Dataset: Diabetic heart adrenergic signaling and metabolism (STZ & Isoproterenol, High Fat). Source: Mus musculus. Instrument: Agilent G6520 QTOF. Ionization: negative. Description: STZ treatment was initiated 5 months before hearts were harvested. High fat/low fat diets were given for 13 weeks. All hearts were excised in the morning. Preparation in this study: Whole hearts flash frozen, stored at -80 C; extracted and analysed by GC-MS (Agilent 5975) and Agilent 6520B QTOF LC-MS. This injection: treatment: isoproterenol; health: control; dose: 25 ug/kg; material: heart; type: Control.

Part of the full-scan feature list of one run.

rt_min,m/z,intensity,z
8.21,182.040,4.6e3,-
8.23,181.957,7.9e3,1
8.24,242.166,2.0e4,1
8.29,881.542,4.9e3,1
8.36,417.986,9.0e3,1
8.36,286.966,5.6e3,1
8.44,536.989,4.1e3,1
8.66,1023.982,6.0e3,-
8.76,752.056,6.8e3,-
8.76,117.050,6.1e3,-
8.78,1001.078,8.3e3,1
8.78,1062.586,6.5e3,-
8.78,127.001,5.2e3,-
8.78,1124.595,5.0e3,-
8.81,249.012,1.7e5,1
8.81,499.035,1.5e5,1
8.81,749.057,1.1e5,-
8.81,874.069,1.0e5,1
8.81,624.046,5.2e4,1
8.81,1124.092,1.8e4,-
8.81,106.975,5.8e3,-
8.82,374.023,2.0e4,-
8.82,1044.985,1.2e4,1
8.82,1186.599,7.7e3,-
8.82,1187.098,5.2e3,2
8.84,124.001,3.2e6,1
8.84,1061.588,5.9e3,-
8.84,1125.592,5.7e3,2
8.84,753.051,5.2e3,-
8.86,750.059,2.2e4,-
8.86,999.080,1.8e4,1
8.86,1125.093,1.1e4,1
8.86,79.953,7.3e3,-
8.86,1197.590,4.5e3,-
8.87,751.054,3.3e4,-
8.96,1021.061,1.2e4,1
8.97,1146.072,7.6e3,1
8.97,1198.589,5.1e3,-
9.01,896.050,2.7e4,1
9.02,771.038,4.3e4,1
9.02,646.027,1.3e4,-
9.07,521.016,5.6e4,1
9.07,118.045,5.3e3,-
9.09,918.031,1.1e4,1
9.09,396.004,8.8e3,1
9.09,957.571,8.5e3,1
9.09,1043.043,6.7e3,1
9.11,909.522,1.8e4,1
9.12,793.019,2.1e4,1
9.14,166.009,2.1e4,-
9.14,668.008,5.8e3,1
9.14,940.010,5.6e3,1
9.14,1065.023,4.4e3,1
9.16,270.993,1.7e5,1
9.17,542.997,3.3e4,1
9.17,815.000,1.2e4,1
9.19,836.982,7.4e3,1
9.19,689.989,4.3e3,-
9.21,417.985,3.4e4,1
9.21,564.978,2.4e4,1
9.21,163.991,4.7e3,-
9.22,711.969,1.0e4,1
9.22,858.963,6.1e3,1
9.22,328.950,4.7e3,-
9.24,196.020,8.4e3,1
9.24,586.032,5.3e3,1
9.26,439.039,1.5e4,1
9.26,151.994,9.5e3,1
9.26,293.048,6.1e3,-
9.26,475.942,5.9e3,1
9.29,178.009,1.4e4,1
9.29,314.028,7.6e3,-
9.29,496.996,6.2e3,-
9.31,292.046,5.5e4,-
9.31,181.957,1.5e4,-
9.32,460.093,1.0e4,1
9.34,131.075,2.1e4,-
9.34,109.035,6.4e3,-
9.34,183.954,6.0e3,-
9.37,145.054,4.1e5,1
9.37,127.044,4.7e4,-
9.37,174.080,1.4e4,-
9.37,350.003,9.3e3,-
9.37,518.050,5.6e3,-
9.37,352.000,3.9e3,-
9.39,342.126,4.7e3,-
9.41,313.100,5.5e4,1
9.41,335.081,1.1e4,1
9.41,371.057,1.0e4,1
9.42,128.030,1.7e4,-
9.42,227.054,1.0e4,1
9.44,203.011,3.4e4,1
9.44,481.147,6.2e3,-
9.44,539.108,4.5e3,1
9.47,167.035,6.4e4,1
9.49,393.038,4.1e3,1
9.50,207.031,9.7e3,-
9.52,124.989,1.2e4,-
9.52,357.063,6.2e3,-
9.57,224.992,8.8e3,-
9.62,568.248,4.3e3,1
9.70,59.010,5.7e3,-
9.72,122.961,9.4e3,-
9.77,228.921,4.5e3,-
9.80,188.930,1.1e4,-
9.85,141.009,1.4e4,-
9.85,246.887,5.4e3,-
9.87,104.029,5.4e3,-
9.97,176.035,4.4e3,-
10.18,131.039,1.0e4,-
10.22,154.054,4.4e4,1
10.25,134.888,4.2e3,-
10.27,212.010,5.2e3,-
10.27,888.529,4.3e3,1
10.30,886.524,6.0e4,-
10.32,943.477,5.3e3,-
10.33,92.922,6.9e3,-
10.33,441.116,4.4e3,1
10.35,885.521,1.2e5,-
10.35,870.534,7.3e3,-
10.35,911.534,5.7e3,-
10.40,868.534,1.5e4,1
10.40,266.792,4.8e3,-
10.42,268.789,8.0e3,-
10.42,270.786,5.3e3,-
10.43,699.452,1.3e4,1
10.43,300.027,1.1e4,1
10.43,94.920,5.1e3,-
10.45,887.527,1.9e4,-
10.45,150.878,3.9e3,-
10.50,983.535,9.5e3,1
10.57,122.961,6.5e3,-
10.58,188.930,7.3e3,-
10.58,246.887,4.9e3,-
10.63,192.998,4.8e3,1
10.65,171.018,6.6e3,-
10.65,108.984,6.6e3,-
10.65,148.977,5.0e3,-
10.67,187.033,1.0e6,1
10.67,221.001,1.0e4,1
10.67,111.000,6.5e3,-
10.67,89.019,5.3e3,-
10.68,186.036,2.6e5,-
10.68,115.014,8.2e4,1
10.68,1009.994,2.8e4,1
10.68,114.018,2.0e4,-
10.68,146.974,4.8e3,-
10.70,922.587,5.1e3,1
10.72,214.038,5.2e3,-
10.75,181.041,5.9e3,1
10.76,200.051,5.0e3,-
10.78,279.056,4.2e3,-
10.85,189.031,1.3e4,-
10.90,965.969,6.4e3,1
11.00,322.065,1.7e4,1
11.00,438.155,6.9e3,1
11.00,254.069,5.3e3,-
11.00,240.076,4.3e3,1
11.00,549.157,4.0e3,1
11.01,218.093,2.6e5,1
11.01,146.074,1.6e4,1
11.01,445.183,8.5e3,1
11.01,276.050,5.1e3,-
11.01,88.036,4.3e3,-
11.01,321.068,4.3e3,-
11.03,452.161,5.4e3,1
11.03,226.079,4.4e3,-
11.11,309.100,2.4e4,1
11.15,894.567,6.4e3,-
11.18,150.010,4.1e3,-
11.20,128.028,4.2e4,1
11.26,893.582,7.0e3,-
11.43,788.497,5.9e3,-
11.48,892.578,1.2e4,-
11.51,173.096,1.5e4,-
11.51,131.075,4.7e3,-
11.53,217.073,1.7e4,-
11.64,763.486,6.2e3,-
11.73,762.482,1.3e4,-
11.84,151.018,7.4e4,1
11.86,225.089,1.6e4,1
11.88,108.014,3.9e3,-
12.21,279.041,1.4e4,1
12.22,135.023,7.6e4,1
12.41,245.032,2.7e4,1
12.46,835.505,5.0e3,-
12.54,166.009,9.6e3,1
12.54,179.047,4.8e3,-
12.56,286.048,3.2e4,1
12.66,145.090,1.2e4,-
12.79,108.896,4.5e3,-
12.82,154.909,5.2e3,-
12.85,220.877,9.1e3,-
12.99,59.011,8.5e3,-
13.04,154.911,5.0e3,-
13.09,834.502,8.8e3,-
13.17,236.850,1.1e4,-
13.25,138.934,4.6e3,-
13.32,324.080,6.5e3,-
13.80,167.012,9.2e3,1
13.93,243.908,4.5e3,-
13.95,169.977,3.1e4,1
13.95,225.942,4.2e3,-
13.97,303.011,2.2e4,1
13.97,154.004,1.3e4,1
13.97,287.037,1.0e4,1
13.97,340.968,6.0e3,1
13.97,362.948,5.2e3,-
13.98,132.023,2.1e5,1
13.98,114.997,1.4e4,1
14.00,376.962,7.7e3,1
14.00,114.013,5.8e3,-
14.01,317.026,2.9e4,1
14.01,354.983,9.8e3,1
14.01,339.007,6.8e3,1
14.01,392.938,6.6e3,1
14.03,301.052,1.2e4,1
14.08,146.038,5.0e5,1
14.08,128.028,6.9e4,1
14.08,102.050,5.9e4,1
14.08,331.041,5.5e4,1
14.08,183.993,5.1e4,1
14.08,168.019,2.4e4,1
14.08,368.996,2.2e4,1
14.08,315.068,2.0e4,1
14.08,353.022,1.6e4,1
14.08,375.004,5.4e3,1
14.10,390.977,1.3e4,1
14.10,406.951,1.2e4,1
14.10,203.995,4.6e3,1
14.11,241.951,4.4e3,-
14.13,257.923,5.1e3,-
14.15,239.957,4.9e3,-
14.31,236.851,6.2e3,-
14.31,220.877,5.9e3,-
14.31,154.908,4.1e3,-
14.41,487.084,4.5e3,1
14.43,428.011,6.7e3,1
14.43,720.036,4.0e3,1
14.45,540.036,1.9e5,1
14.45,577.990,3.7e4,1
14.45,662.080,1.9e4,1
14.45,562.016,1.3e4,1
14.45,651.920,4.3e3,1
14.46,736.010,8.6e3,1
14.46,722.021,6.0e3,1
14.64,138.934,4.4e3,-
15.08,239.024,5.5e3,1
15.42,445.037,1.8e4,1
15.44,387.103,4.5e3,1
15.67,307.067,9.0e3,-
15.71,328.045,5.2e3,-
15.72,306.064,6.1e4,-
15.74,308.062,4.0e3,1
15.79,344.018,6.4e3,-
15.79,168.034,4.4e3,-
16.30,140.004,8.8e3,-
18.21,425.065,8.6e3,1
18.38,208.925,5.4e3,-
18.43,318.064,2.8e4,-
18.43,286.900,7.9e3,-
18.48,319.067,4.4e3,-
18.54,232.914,2.2e4,-
18.56,172.949,9.5e3,-
18.59,224.013,2.5e4,1
18.61,124.001,8.8e3,-
18.69,188.047,4.1e3,-
18.76,613.119,6.5e3,1
18.79,130.044,1.4e4,1
18.81,174.032,6.5e4,1
18.86,606.053,3.9e4,1
18.86,628.035,5.5e3,-
18.92,147.022,2.4e4,1
18.92,129.012,9.4e3,-
18.99,117.012,5.1e3,-
19.01,187.088,4.6e3,-
19.02,135.022,1.9e4,1
19.04,71.010,1.6e4,-
19.04,565.027,8.9e3,1
19.04,308.979,6.2e3,1
19.04,349.008,5.4e3,1
19.06,133.007,2.0e5,1
19.06,114.997,7.1e4,1
19.06,275.010,6.3e4,1
19.06,274.013,1.6e4,-
19.06,279.023,8.2e3,-
19.07,236.977,1.4e4,1
19.07,572.059,8.6e3,1
19.11,314.952,8.9e3,-
19.25,560.060,1.3e4,1
19.34,96.964,4.8e3,-
19.34,243.018,4.1e3,-
19.37,401.010,5.3e3,1
19.40,170.998,1.3e5,1
19.40,326.948,2.5e4,1
19.40,343.006,2.4e4,-
19.40,212.952,7.4e3,-
19.40,248.972,7.0e3,-
19.40,386.914,4.5e3,1
19.40,404.923,3.9e3,1
19.42,192.978,5.0e3,-
19.45,784.123,3.2e4,1
19.49,265.031,1.5e4,-
19.50,172.998,4.8e3,-
19.52,259.011,1.8e4,1
19.54,210.991,4.5e3,-
19.55,229.001,3.9e4,1
19.60,382.085,1.9e4,1
19.62,309.088,6.7e3,-
19.65,664.095,1.1e4,1
19.67,357.075,1.7e4,1
19.67,252.903,3.9e3,-
19.69,322.031,9.1e3,-
19.70,709.087,7.0e3,1
19.74,611.124,1.9e5,1
19.74,323.016,5.7e4,1
19.74,305.055,1.5e4,2
19.74,306.062,1.3e4,-
19.74,304.049,7.4e3,-
19.75,633.104,2.1e4,1
19.77,649.077,8.8e3,1
19.77,272.077,4.5e3,1
19.80,288.935,7.4e3,-
19.87,232.914,1.7e4,-
19.87,154.939,6.5e3,-
19.87,286.899,5.9e3,-
19.87,208.925,4.4e3,-
19.98,245.001,6.7e3,1
19.98,579.970,6.1e3,-
20.03,368.023,2.5e4,-
20.03,361.060,1.5e4,-
20.03,406.003,1.2e4,-
20.03,716.078,5.4e3,-
20.05,134.040,9.9e3,-
20.07,501.992,2.1e4,1
20.08,403.998,1.2e4,-
20.08,561.957,4.3e3,1
20.08,753.051,4.2e3,1
20.10,424.017,2.4e4,1
20.10,715.076,1.8e4,-
20.10,383.995,1.0e4,1
20.10,731.049,7.1e3,1
20.10,210.991,6.2e3,-
20.10,708.112,5.5e3,-
20.12,450.014,4.7e3,1
20.13,346.042,7.3e5,1
20.13,693.095,1.2e5,1
20.13,1062.129,3.9e3,1
20.20,558.044,2.9e4,1
20.20,503.981,1.1e4,1
20.22,444.015,5.9e4,1
20.22,465.997,1.5e4,-
20.22,481.970,5.5e3,1
20.23,563.966,7.2e3,1
20.27,112.931,2.2e4,-
20.28,194.935,4.9e3,-
20.35,78.954,4.5e3,-
20.37,176.927,1.0e4,-
20.38,216.918,1.4e4,-
20.40,232.895,4.7e3,-
20.42,236.892,1.6e4,-
20.42,254.902,9.1e3,-
20.42,334.865,6.1e3,-
20.43,314.874,9.6e3,-
20.50,198.908,8.6e3,-
20.51,232.898,4.1e3,-
20.53,174.938,1.3e4,-
20.53,296.859,7.7e3,-
20.65,374.833,4.6e3,1
20.90,252.913,6.3e3,1
20.91,234.903,1.7e4,-
20.91,312.878,1.0e4,1
20.91,294.869,7.4e3,1
20.91,372.843,4.2e3,-
21.11,306.064,5.6e3,-
21.31,286.900,7.9e3,1
21.41,232.914,2.4e4,-
21.41,208.924,5.0e3,-
21.49,384.018,5.5e3,-
21.51,362.037,5.9e4,1
21.54,710.075,8.3e3,1
21.59,384.980,1.2e4,1
21.59,210.991,4.3e3,-
21.63,369.007,3.4e4,1
21.63,502.977,1.8e4,1
21.63,135.024,6.6e3,-
21.63,444.995,5.0e3,1
21.64,347.027,5.2e5,1
21.64,425.001,1.9e4,1
21.64,717.045,1.4e4,1
21.64,406.987,1.0e4,1
21.64,580.952,5.3e3,1
21.64,733.018,5.1e3,-
21.64,1043.102,4.8e3,1
21.64,562.941,4.7e3,1
21.66,695.064,5.6e4,1
21.68,404.983,5.6e3,-
21.73,446.951,1.5e4,1
21.76,116.923,9.1e3,-
21.76,196.895,5.8e3,1
